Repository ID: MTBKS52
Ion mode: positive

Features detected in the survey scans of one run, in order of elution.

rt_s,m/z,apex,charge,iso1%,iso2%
4,112.964,9.4e0,-,-,-
5,241.891,9.6e0,-,-,-
7,118.948,1.3e1,-,-,-
7,111.971,9.1e0,-,-,-
9,145.939,2.4e1,-,-,-
9,102.097,1.9e1,-,-,-
9,111.030,9.5e0,-,-,-
11,112.959,1.1e1,-,-,-
14,143.962,2.4e1,-,-,-
14,258.887,1.2e1,-,-,-
17,113.967,5.1e1,-,-,-
17,117.938,3.0e1,-,-,-
17,118.945,1.5e1,-,-,-
17,135.948,1.4e1,-,-,-
18,102.095,1.8e1,-,-,-
18,139.968,9.5e0,-,-,-
21,102.093,1.4e1,-,-,-
21,159.972,1.1e1,-,-,-
22,143.963,2.2e1,-,-,-
23,142.966,1.4e1,-,-,-
24,130.970,3.5e1,-,-,-
24,155.004,1.2e1,-,-,-
25,102.098,1.8e1,-,-,-
25,186.960,2.0e1,-,-,-
26,142.964,1.0e1,-,-,-
27,112.968,1.0e1,-,-,-
28,114.969,1.2e1,-,-,-
30,112.962,1.2e1,-,-,-
31,102.094,1.8e1,-,-,-
32,158.002,8.1e0,-,-,-
34,145.938,3.0e1,-,-,-
34,186.959,2.2e1,-,-,-
34,117.942,2.7e1,-,-,-
35,128.953,2.7e1,-,-,-
36,118.948,1.2e1,-,-,-
37,102.094,1.7e1,-,-,-
37,139.966,1.0e1,-,-,-
37,262.873,8.7e0,-,-,-
37,155.001,1.4e1,-,-,-
38,158.967,5.6e1,-,-,-
38,158.008,1.2e1,-,-,-
38,195.917,1.0e1,-,-,-
38,113.967,5.1e1,-,-,-
39,159.977,8.1e0,-,-,-
42,146.167,1.7e1,-,-,-
42,386.926,5.5e1,-,-,-
42,450.911,4.4e1,-,-,-
42,116.991,3.3e1,-,-,-
42,105.008,3.3e1,-,-,-
42,785.829,3.2e1,-,-,-
42,115.993,3.2e1,-,-,-
42,130.017,2.1e1,-,-,-
42,484.857,1.9e1,-,-,-
42,537.888,1.4e1,-,-,-
43,673.842,6.1e1,-,-,-
43,255.953,5.7e1,-,-,-
43,100.028,5.3e1,-,-,-
43,702.807,4.9e1,-,-,-
43,557.867,4.5e1,-,-,-
43,170.070,4.3e1,-,-,-
43,452.911,4.1e1,-,-,-
43,117.949,3.8e1,-,-,-
43,110.266,3.6e1,-,-,-
43,116.987,3.1e1,-,-,-
43,127.029,2.9e1,-,-,-
43,682.845,2.6e1,-,-,-
43,336.933,1.8e1,-,-,-
43,107.969,9.1e0,-,-,-
43,256.949,5.4e1,-,-,-
43,441.892,4.9e1,-,-,-
43,498.925,4.6e1,-,-,-
43,442.886,4.2e1,-,-,-
43,496.926,4.1e1,-,-,-
43,700.816,4.1e1,-,-,-
43,265.940,2.6e1,-,-,-
43,285.898,2.4e1,-,-,-
43,841.854,2.2e1,-,-,-
43,186.966,1.6e1,-,-,-
43,113.019,1.5e1,-,-,-
44,133.005,3.7e1,-,-,-
44,245.873,1.5e1,-,-,-
44,102.027,1.1e1,-,-,-
46,428.832,4.5e1,-,-,-
46,1350.422,4.3e1,-,-,-
47,1107.524,5.5e1,-,-,-
47,1023.551,4.2e1,-,-,-
47,1074.524,6.0e1,-,-,-
47,1284.433,5.7e1,-,-,-
47,1282.423,5.5e1,-,-,-
47,1050.523,5.4e1,-,-,-
47,936.575,5.3e1,-,-,-
47,1039.526,5.2e1,-,-,-
47,997.556,5.1e1,-,-,-
47,854.604,5.0e1,-,-,-
47,1150.512,4.7e1,-,-,-
48,720.628,4.6e1,-,-,-
48,1047.520,4.1e1,-,-,-
48,798.616,4.0e1,-,-,-
50,133.064,4.8e1,-,-,-
50,299.002,6.2e1,-,-,-
